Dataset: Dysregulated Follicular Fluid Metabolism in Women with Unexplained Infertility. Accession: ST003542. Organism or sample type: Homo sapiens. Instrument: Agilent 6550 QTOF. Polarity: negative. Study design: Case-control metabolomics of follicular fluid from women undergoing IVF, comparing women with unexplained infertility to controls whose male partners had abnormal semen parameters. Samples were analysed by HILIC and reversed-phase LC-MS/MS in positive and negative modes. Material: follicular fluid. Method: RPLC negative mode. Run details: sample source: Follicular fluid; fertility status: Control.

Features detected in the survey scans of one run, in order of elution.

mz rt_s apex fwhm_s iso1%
318.2098 452 9.2e2 20 -
556.3122 455 4.0e3 35 37
399.2816 455 3.9e3 33 32
358.9845 455 2.3e3 107 -
326.9849 455 1.7e3 44 -
479.3267 455 1.5e3 52 -
339.1571 455 1.4e3 31 -
385.2658 455 1.3e3 29 -
128.9921 455 1.1e3 52 -
152.9924 455 9.1e2 48 -
633.0094 455 8.1e2 34 -
380.9785 458 3.5e3 71 -
317.2019 458 3.3e3 39 -
406.9831 458 2.8e3 101 -
486.9955 458 2.4e3 23 -
228.8790 458 2.4e3 151 -
243.1890 458 2.3e3 62 -
436.9892 458 2.2e3 68 -
844.4893 458 2.0e3 23 69
286.9861 458 2.0e3 27 -
470.2948 458 1.7e3 41 -
240.9849 458 1.7e3 35 -
347.1882 458 1.4e3 18 -
294.9843 458 1.3e3 95 -
166.9885 458 1.1e3 114 -
359.9984 458 1.1e3 33 -
144.9870 458 9.6e2 84 -
613.3488 458 9.3e2 17 -
400.9875 460 3.4e3 106 -
394.9837 460 3.1e3 103 -
366.9797 460 2.5e3 94 -
422.9864 460 2.3e3 104 -
457.1562 460 2.3e3 43 -
496.9960 460 2.2e3 45 -
843.4900 460 1.4e3 23 -
246.9874 460 1.3e3 29 -
361.9976 460 1.3e3 23 -
624.3246 460 1.1e3 26 -
291.1542 460 1.1e3 23 -
507.0806 460 9.9e2 30 -
359.2153 460 9.4e2 26 -
212.9892 460 9.3e2 40 -
361.2288 463 2.9e3 40 -
412.9851 463 2.7e3 117 -
340.9787 463 2.7e3 63 -
386.9825 463 2.7e3 113 -
438.9825 463 2.5e3 53 -
456.9901 463 2.2e3 61 -
346.9862 463 2.0e3 188 -
570.9996 463 1.9e3 63 -
511.0953 463 1.8e3 34 -
314.9796 463 1.7e3 87 -
222.8440 463 1.7e3 47 -
414.2673 463 1.5e3 26 -
515.1053 463 1.5e3 35 -
130.9875 463 1.5e3 84 -
312.9905 463 1.2e3 31 -
146.9829 463 1.2e3 99 -
210.9932 463 1.1e3 60 -
351.2190 463 1.0e3 16 -
320.1819 463 9.4e2 23 -
430.2595 463 8.8e2 21 -
813.3540 463 7.7e2 18 -
447.2955 466 3.9e3 62 -
315.2421 466 3.9e3 43 -
432.9870 466 2.7e3 105 -
360.9837 466 2.5e3 113 -
242.9807 466 2.5e3 113 -
404.9836 466 2.4e3 48 -
372.9818 466 2.2e3 56 -
488.9933 466 2.2e3 71 -
446.9872 466 2.2e3 43 -
526.9996 466 2.1e3 49 -
290.9827 466 2.0e3 205 -
457.2505 466 1.4e3 39 -
236.9849 466 1.3e3 37 -
268.9845 466 1.3e3 49 -
491.2801 466 1.1e3 34 -
791.3735 466 1.1e3 12 -
159.8558 466 9.2e2 43 -
545.1712 469 3.3e3 34 53
413.2593 469 3.2e3 41 41
463.1684 469 2.7e3 46 -
231.8722 469 2.6e3 155 -
458.9857 469 2.5e3 136 -
477.3053 469 2.1e3 18 -
382.9833 469 2.0e3 69 -
402.9809 469 2.0e3 20 -
393.1636 469 1.9e3 58 -
563.0062 469 1.9e3 40 -
286.9819 469 1.8e3 50 -
513.0974 469 1.6e3 34 -
505.0809 469 1.3e3 49 -
633.3887 469 1.2e3 17 -
233.8581 469 1.1e3 20 -
418.9836 473 3.5e3 84 -
269.2043 473 3.4e3 76 -
424.2329 473 2.8e3 28 -
354.9801 473 2.6e3 99 -
424.9841 473 2.5e3 102 -
346.9813 473 2.0e3 32 -
679.3912 473 1.8e3 25 -
277.1366 473 1.7e3 58 -
573.0019 473 1.7e3 53 -
272.9886 473 1.5e3 84 -
186.9931 473 1.2e3 55 -
392.9815 477 2.8e3 107 -
388.9840 477 2.3e3 160 -
426.9867 477 2.2e3 66 -
339.2434 477 2.1e3 26 -
420.9836 477 2.1e3 57 -
338.9871 477 1.9e3 43 -
166.8261 477 1.9e3 43 -
603.0012 477 1.7e3 46 -
463.2517 477 1.6e3 34 -
411.1676 477 1.5e3 31 -
501.2297 477 1.5e3 20 -
134.8891 477 1.2e3 67 -
271.8292 477 8.0e2 49 -
398.9846 480 3.3e3 122 -
537.0003 480 2.9e3 49 -
372.9866 480 2.4e3 46 -
507.2058 480 2.1e3 24 50
618.1765 480 1.6e3 20 -
230.8767 480 1.5e3 24 -
142.9887 480 1.2e3 83 -
260.9808 480 1.0e3 20 -
504.9936 484 3.4e3 111 -
472.9893 484 3.0e3 136 -
502.9869 484 2.9e3 71 -
486.9890 484 2.8e3 132 -
470.9869 484 2.8e3 116 -
391.2751 484 2.7e3 27 -
518.9958 484 2.5e3 67 -
283.1274 484 1.9e3 40 -
308.9852 484 1.5e3 64 -
258.9850 484 1.2e3 46 -
434.9832 489 3.3e3 95 -
468.9862 489 3.2e3 98 -
456.9838 489 3.2e3 69 -
430.9792 489 3.1e3 94 -
490.9866 489 3.1e3 116 -
474.2514 489 3.1e3 24 -
522.9913 489 3.1e3 130 -
416.9841 489 2.9e3 119 -
410.9850 489 2.6e3 82 -
570.2457 489 2.6e3 20 -
542.9937 489 2.5e3 104 -
446.9827 489 2.4e3 69 -
408.9839 489 2.3e3 155 -
328.9796 489 2.3e3 133 -
170.9843 489 1.8e3 70 -
536.2891 489 1.6e3 20 -
256.9830 489 1.5e3 42 -
244.9796 489 1.5e3 91 -
226.9887 489 1.4e3 54 -
140.9910 489 1.2e3 78 -
500.9856 493 2.7e3 75 -
526.9902 493 2.7e3 115 -
428.9858 493 2.6e3 54 -
506.9891 493 2.6e3 198 -
516.9904 493 2.5e3 107 -
378.9835 493 2.5e3 162 -
591.0032 493 2.5e3 42 -
352.9804 493 2.3e3 133 -
611.0002 493 2.2e3 115 -
334.9855 493 2.0e3 65 -
249.1798 493 1.9e3 27 -
732.4355 493 1.7e3 20 -
240.9825 493 1.7e3 73 -
355.1899 493 1.5e3 42 -
178.9872 493 1.5e3 74 -
182.9833 493 1.3e3 95 -
943.5592 497 4.0e3 21 57
311.2142 497 3.9e3 38 -
383.2485 497 3.7e3 36 -
249.1424 497 3.6e3 43 -
450.9830 497 3.4e3 69 -
568.9979 497 3.1e3 113 -
438.9887 497 3.0e3 57 -
436.9838 497 3.0e3 81 -
888.4869 497 3.0e3 33 67
548.9946 497 3.0e3 81 -
596.2606 497 2.8e3 18 -
488.9861 497 2.8e3 65 -
452.9832 497 2.8e3 78 -
444.9848 497 2.8e3 98 -
494.9850 497 2.7e3 54 -
464.9859 497 2.7e3 70 -
474.9870 497 2.6e3 147 -
510.9907 497 2.6e3 164 -
482.9895 497 2.6e3 122 -
562.9957 497 2.6e3 222 -
520.9892 497 2.5e3 61 -
390.9809 497 2.5e3 95 -
570.9950 497 2.5e3 123 -
484.9844 497 2.5e3 95 -
410.9797 497 2.4e3 98 -
442.9833 497 2.3e3 110 -
492.9882 497 2.3e3 118 -
